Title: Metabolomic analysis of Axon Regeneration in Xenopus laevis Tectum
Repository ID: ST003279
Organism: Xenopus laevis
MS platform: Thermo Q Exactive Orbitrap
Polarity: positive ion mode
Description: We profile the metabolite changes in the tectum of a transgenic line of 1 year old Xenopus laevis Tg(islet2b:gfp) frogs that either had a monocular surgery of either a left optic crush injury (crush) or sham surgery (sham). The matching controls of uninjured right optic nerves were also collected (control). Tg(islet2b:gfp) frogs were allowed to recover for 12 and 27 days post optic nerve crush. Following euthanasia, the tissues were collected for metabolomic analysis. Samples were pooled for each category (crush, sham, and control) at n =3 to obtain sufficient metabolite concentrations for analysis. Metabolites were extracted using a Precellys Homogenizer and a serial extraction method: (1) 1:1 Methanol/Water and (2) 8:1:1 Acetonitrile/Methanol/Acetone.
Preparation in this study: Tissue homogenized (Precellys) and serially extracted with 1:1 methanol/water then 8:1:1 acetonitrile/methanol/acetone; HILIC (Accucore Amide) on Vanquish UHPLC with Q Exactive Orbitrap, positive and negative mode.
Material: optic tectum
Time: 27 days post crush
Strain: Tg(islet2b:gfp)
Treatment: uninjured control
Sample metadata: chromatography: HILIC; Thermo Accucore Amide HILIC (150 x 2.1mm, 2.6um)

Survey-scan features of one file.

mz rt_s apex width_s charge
254.2837 81 6.5e5 5 -
127.1229 81 6.5e5 5 -
144.1381 81 6.4e5 5 -
719.3516 81 6.4e5 4 1
330.3146 81 6.4e5 4 -
160.1329 81 6.4e5 6 -
497.2345 81 6.3e5 4 -
129.1385 81 6.2e5 4 -
483.2472 81 6.2e5 4 1
708.4872 81 6.1e5 4 1
100.1123 81 6.1e5 4 -
537.3383 81 6.1e5 4 1
302.2836 81 6.1e5 4 -
91.0545 81 6.0e5 4 -
214.2161 81 5.9e5 4 -
338.2601 81 5.7e5 4 1
527.2731 81 5.7e5 4 1
437.2346 81 5.6e5 4 -
116.1435 81 5.6e5 6 -
272.2941 81 5.5e5 5 -
242.2472 81 5.5e5 6 -
280.2994 81 5.4e5 4 -
312.3617 81 5.2e5 4 -
371.0913 81 5.2e5 4 -
188.1641 81 5.1e5 7 -
742.4480 81 5.1e5 4 1
150.1275 81 5.0e5 4 -
499.2212 81 5.0e5 4 -
520.3312 81 5.0e5 4 -
270.3148 81 4.9e5 4 -
283.1745 81 4.6e5 4 -
571.2993 81 4.5e5 4 1
255.1562 81 4.5e5 5 -
258.2785 81 4.5e5 4 -
581.3644 81 4.4e5 4 -
126.0913 81 4.3e5 4 -
398.2404 81 4.3e5 5 -
271.2738 81 4.3e5 4 -
729.4169 81 4.3e5 4 -
285.2896 81 4.3e5 4 -
465.2601 81 4.2e5 4 -
140.0680 81 4.2e5 4 -
374.3408 81 4.1e5 4 -
123.0791 81 3.9e5 4 -
289.1404 81 3.8e5 5 -
372.2581 81 3.8e5 4 -
299.3052 81 3.8e5 4 -
156.0418 81 3.7e5 4 -
108.0809 81 3.7e5 5 -
179.0634 81 3.7e5 5 -
308.2424 81 3.6e5 4 -
268.2110 81 3.5e5 4 -
136.1119 81 3.5e5 4 -
148.0966 81 3.5e5 5 -
155.1540 81 3.4e5 5 -
786.4743 81 3.4e5 4 1
541.2607 81 3.4e5 5 -
763.3778 81 3.3e5 4 -
294.2788 81 3.3e5 5 -
405.2600 81 3.2e5 5 -
226.9510 81 3.2e5 6 -
506.3229 81 3.1e5 4 -
625.3904 81 3.1e5 4 -
472.3618 81 3.1e5 4 -
449.3472 81 3.1e5 5 -
120.0808 81 3.1e5 6 -
387.0862 81 3.1e5 4 -
169.1696 81 3.1e5 5 -
425.2861 81 2.9e5 4 -
481.2605 81 2.9e5 4 -
141.1020 81 2.9e5 8 -
439.2208 81 2.8e5 5 -
400.3046 81 2.8e5 4 -
564.3570 81 2.7e5 4 -
71.0820 81 2.7e5 4 -
202.1798 81 2.7e5 6 -
453.1662 81 2.7e5 4 -
752.5137 81 2.6e5 4 -
434.2654 81 2.6e5 4 -
316.3204 81 2.6e5 4 -
405.0524 81 2.6e5 5 -
615.3253 81 2.6e5 4 -
123.0553 81 2.4e5 5 -
659.3511 81 2.4e5 4 -
142.1588 81 2.4e5 9 -
495.0893 81 2.4e5 5 -
516.3880 81 2.4e5 4 -
303.1409 81 2.4e5 6 -
222.1696 81 2.4e5 4 -
328.3201 81 2.3e5 5 -
460.2675 81 2.3e5 4 -
482.4036 81 2.3e5 4 -
389.2498 81 2.2e5 4 -
347.1667 81 2.2e5 5 -
570.4557 81 2.2e5 4 -
342.2113 81 2.1e5 4 -
280.1903 81 2.1e5 4 -
340.3928 81 2.0e5 6 -
438.3776 81 2.0e5 4 -
340.3566 81 1.9e5 6 -
376.3564 81 1.9e5 5 -
244.2267 81 1.9e5 8 -
526.4298 81 1.9e5 4 -
206.1020 81 1.9e5 6 -
443.3331 81 1.9e5 7 -
155.1176 81 1.9e5 8 -
708.5088 81 1.9e5 5 -
796.5398 81 1.9e5 5 -
773.4429 81 1.8e5 5 -
334.2863 81 1.7e5 5 -
421.2339 81 1.7e5 9 -
455.1949 81 1.7e5 6 -
830.5002 81 1.7e5 4 -
416.2843 81 1.7e5 4 -
91.0536 81 1.7e5 5 -
512.4145 81 1.7e5 4 -
550.3494 81 1.7e5 4 -
462.2969 81 1.6e5 4 -
276.2682 81 1.6e5 6 -
669.4167 81 1.6e5 4 -
428.3359 81 1.6e5 5 -
479.0942 81 1.6e5 6 -
336.2734 81 1.5e5 6 -
250.2008 81 1.5e5 4 -
386.2373 81 1.4e5 5 -
391.1925 81 1.4e5 5 -
560.4140 81 1.4e5 5 -
703.3772 81 1.4e5 4 -
114.0663 81 1.4e5 6 -
129.1022 81 1.4e5 6 -
424.3618 81 1.4e5 4 -
556.4401 81 1.3e5 4 -
79.9902 83 1.2e6 6 -
95.0606 83 2.7e5 5 -
87.0920 83 2.5e5 5 -
69.0453 83 2.0e5 6 -
121.0161 83 2.0e5 5 -
81.0451 83 1.9e5 7 -
353.1441 94 1.4e6 4 1
153.1382 94 1.4e6 4 -
133.0757 94 1.3e6 4 -
90.9770 94 1.3e6 4 -
273.1663 94 1.3e6 4 1
432.2787 94 1.3e6 5 1
103.0949 94 1.2e6 4 -
118.1226 94 1.2e6 4 -
81.0452 94 1.2e6 4 -
532.3825 94 1.2e6 5 1
205.0788 94 1.1e6 4 1
69.0453 94 1.1e6 4 -
576.4086 94 1.1e6 5 1
610.3695 94 1.1e6 5 1
123.0790 94 1.1e6 4 -
100.1123 94 1.1e6 4 -
566.3434 94 1.1e6 5 1
346.3092 94 1.0e6 4 1
620.4347 94 9.8e5 4 1
132.1017 94 9.4e5 4 -
328.2317 94 9.0e5 4 1
203.1748 94 8.6e5 4 -
321.1299 94 8.5e5 4 1
228.2679 94 8.5e5 4 1
116.1070 94 8.4e5 4 -
349.1820 94 8.2e5 4 1
144.9818 94 8.2e5 4 -
476.3048 94 8.1e5 5 1
488.3564 94 8.1e5 4 1
654.3956 94 8.1e5 4 1
365.1560 94 8.0e5 4 1
296.2937 94 7.9e5 4 1
522.3174 94 7.8e5 4 1
277.1040 94 7.5e5 4 -
111.0917 94 7.4e5 4 -
326.3770 94 7.1e5 4 1
212.1486 94 7.0e5 4 -
240.1797 94 7.0e5 4 1
409.1820 94 6.9e5 4 1
318.2781 94 6.7e5 4 1
324.1499 94 6.4e5 4 1
195.1221 94 6.2e5 4 -
141.1382 94 6.2e5 4 -
130.1588 94 6.2e5 4 -
277.1131 94 6.1e5 4 1
393.2080 94 6.0e5 4 1
698.4217 94 5.9e5 4 1
196.2054 94 5.9e5 4 -
312.2886 94 5.9e5 4 1
553.3118 94 5.7e5 4 1
89.1158 94 5.6e5 4 -
337.1451 94 5.6e5 4 1
587.2728 94 5.5e5 4 1
314.3041 94 5.5e5 4 1
198.0971 94 5.5e5 4 -
94.0654 94 5.4e5 4 -
664.4606 94 5.4e5 5 1
239.1481 94 5.3e5 4 -
597.3378 94 5.3e5 4 1
631.2990 94 5.3e5 4 1
270.2783 94 4.9e5 4 1
114.1277 94 4.7e5 4 -
453.2080 94 4.7e5 4 1
641.3640 94 4.6e5 4 1
97.0763 94 4.6e5 4 -
208.1173 94 4.6e5 4 -
493.3118 94 4.6e5 4 1
444.3303 94 4.4e5 4 1
182.1899 94 4.4e5 4 -
348.3249 94 4.3e5 4 1
509.2859 94 4.3e5 4 1
119.1178 94 4.3e5 4 -
478.2913 94 4.2e5 4 1
251.1845 94 4.0e5 4 -
242.2834 94 4.0e5 4 1
527.2728 94 4.0e5 4 1
520.3309 94 4.0e5 5 1
101.1076 94 3.9e5 4 -
233.0778 94 3.9e5 4 -
675.3252 94 3.9e5 4 1
543.2467 94 3.9e5 4 1
708.4867 94 3.7e5 4 1
366.2909 94 3.7e5 4 1
437.2342 94 3.5e5 4 1
421.3158 94 3.4e5 4 1
158.1535 94 3.4e5 4 -
342.3356 94 3.4e5 5 -
338.2596 94 3.4e5 4 1
313.3200 94 3.3e5 4 1
91.0544 94 3.3e5 4 -
172.1691 94 3.3e5 4 -
372.2578 94 3.3e5 4 1
313.1973 94 3.3e5 4 -
146.9799 94 3.2e5 5 -
215.1248 94 3.2e5 4 -
537.3379 94 3.2e5 4 1
108.0808 94 3.2e5 4 -
368.4237 94 3.1e5 4 1
330.3143 94 3.1e5 4 1
331.2078 94 3.1e5 4 -
483.2467 94 3.0e5 4 1
719.3510 94 3.0e5 4 1
742.4478 94 3.0e5 4 1
497.2342 94 3.0e5 4 1
449.2856 94 2.9e5 4 -
173.0779 94 2.9e5 4 -
571.2987 94 2.8e5 4 1
183.1487 94 2.7e5 4 -
122.0963 94 2.7e5 4 -
129.1384 94 2.7e5 5 -
685.3902 94 2.7e5 4 -
302.2833 94 2.7e5 4 -
82.0530 94 2.7e5 4 -
371.0909 94 2.7e5 4 -
285.2892 94 2.6e5 4 -
228.2316 94 2.6e5 4 -
285.3271 94 2.6e5 4 -
308.2420 94 2.6e5 5 -
472.3615 94 2.6e5 5 1
155.1440 94 2.6e5 5 -
254.2834 94 2.5e5 4 -
270.3145 94 2.5e5 4 -
165.1382 94 2.5e5 4 -
132.0029 94 2.4e5 5 -
186.1847 94 2.4e5 4 -
301.0742 94 2.4e5 5 -
144.1379 94 2.4e5 4 -
90.0917 94 2.3e5 4 -
200.2003 94 2.3e5 5 -
121.9743 94 2.3e5 4 -
258.2782 94 2.3e5 4 -
312.3614 94 2.3e5 4 -
374.3403 94 2.3e5 4 1
299.3050 94 2.2e5 4 -
280.2990 94 2.2e5 4 -
763.3775 94 2.2e5 4 -
752.5131 94 2.1e5 4 1
127.1228 94 2.1e5 4 -
271.2735 94 2.1e5 4 -
272.2938 94 2.1e5 4 -
214.2159 94 2.1e5 5 -
499.2207 94 2.1e5 4 -
181.1330 94 2.1e5 4 -
160.1328 94 2.1e5 4 -
97.0399 94 2.1e5 5 -
786.4737 94 2.0e5 4 1
74.0718 94 2.0e5 5 -
581.3639 94 2.0e5 4 -
174.1484 94 2.0e5 5 -
172.9793 94 2.0e5 5 -
564.3569 94 2.0e5 5 1
615.3247 94 2.0e5 4 -
465.2597 94 2.0e5 4 -
296.2422 94 1.9e5 4 -
116.1434 94 1.9e5 5 -
148.0964 94 1.9e5 4 -
393.2845 94 1.9e5 4 -
242.2470 94 1.9e5 5 -
283.1741 94 1.9e5 4 -
481.2603 94 1.9e5 4 1
140.0678 94 1.9e5 5 -
506.3227 94 1.9e5 4 -
729.4163 94 1.9e5 4 -
188.1640 94 1.9e5 5 -
81.9882 94 1.8e5 4 -
85.0765 94 1.8e5 6 -
150.1273 94 1.8e5 4 -
434.2652 94 1.8e5 4 -
173.1068 94 1.8e5 6 -
180.0584 94 1.8e5 4 -
387.0858 94 1.7e5 4 -
99.0555 94 1.7e5 4 -
71.0820 94 1.7e5 4 -
625.3900 94 1.7e5 4 -
516.3878 94 1.6e5 4 -
449.3471 94 1.6e5 4 -
156.0416 94 1.6e5 4 -
416.2838 94 1.6e5 5 1
405.2597 94 1.6e5 4 -
400.3043 94 1.6e5 4 -
136.1118 94 1.5e5 4 -
268.2107 94 1.5e5 5 -
195.1487 94 1.4e5 4 -
193.1807 94 1.4e5 7 -
659.3509 94 1.4e5 4 -
106.0864 94 1.4e5 4 -
255.1559 94 1.4e5 5 -
405.0521 94 1.4e5 4 -
773.4427 94 1.4e5 5 -
169.1694 94 1.4e5 4 -
336.2730 94 1.4e5 4 -
240.9663 94 1.3e5 5 -
294.2783 94 1.3e5 4 -
121.0160 95 1.5e5 5 -
90.9770 100 3.2e5 3 -
89.1158 100 2.5e5 3 -
94.0654 100 2.1e5 3 -
97.0763 100 1.7e5 3 -
104.9924 100 1.6e5 4 -
108.0809 100 1.6e5 3 -
105.1042 100 1.6e5 3 -
284.3395 101 4.2e5 9 -
121.0162 101 4.2e5 8 -
284.3375 101 3.7e5 4 -
155.1441 101 2.4e5 6 -
763.3775 101 2.0e5 9 -
554.3154 101 1.7e5 3 -
588.2766 101 1.6e5 9 -
122.0963 101 1.6e5 3 -
240.9663 101 1.5e5 4 -
284.3431 101 1.4e5 6 -
365.1561 104 1.4e6 4 1
349.1821 104 1.3e6 4 1
318.2782 104 1.3e6 4 1
95.0606 104 1.3e6 4 -
698.4220 104 1.3e6 4 1
240.1798 104 1.3e6 4 1
520.3312 104 1.3e6 4 1
118.1226 104 1.2e6 4 -
337.1453 104 1.2e6 4 1
81.0452 104 1.2e6 4 -
664.4610 104 1.2e6 4 1
153.1382 104 1.1e6 4 -
196.2055 104 1.0e6 4 1
321.1300 104 1.0e6 4 1
296.2939 104 9.9e5 4 1
409.1822 104 9.5e5 4 -
133.0758 104 9.2e5 4 -
478.2916 104 9.2e5 4 1
132.1017 104 9.2e5 4 -
312.2887 104 9.2e5 4 1
493.3120 104 9.0e5 4 1
203.1749 104 8.9e5 4 1
212.1487 104 8.8e5 4 -
326.3771 104 8.8e5 4 1
100.1123 104 8.7e5 4 -
205.0789 104 8.7e5 4 -
393.2081 104 8.7e5 4 1
708.4872 104 8.5e5 4 1
553.3121 104 8.3e5 4 -
444.3306 104 8.0e5 4 1
453.2082 104 8.0e5 4 -
348.3250 104 7.9e5 4 1
597.3382 104 7.9e5 4 1
123.0790 104 7.9e5 4 -
132.0030 104 7.9e5 4 -
277.1132 104 7.7e5 4 1
587.2732 104 7.6e5 4 -
208.1174 104 7.5e5 4 -
144.9818 104 7.5e5 4 -
87.0920 104 7.4e5 4 -
141.1383 104 7.3e5 4 -
372.2580 104 7.2e5 4 -
308.2422 104 7.2e5 4 1
277.1041 104 7.2e5 4 -
182.1899 104 6.9e5 4 -
631.2991 104 6.9e5 4 1
130.1588 104 6.9e5 4 -
368.4239 104 6.8e5 4 1
215.1248 104 6.7e5 4 -
239.1482 104 6.7e5 4 -
314.3042 104 6.6e5 4 -
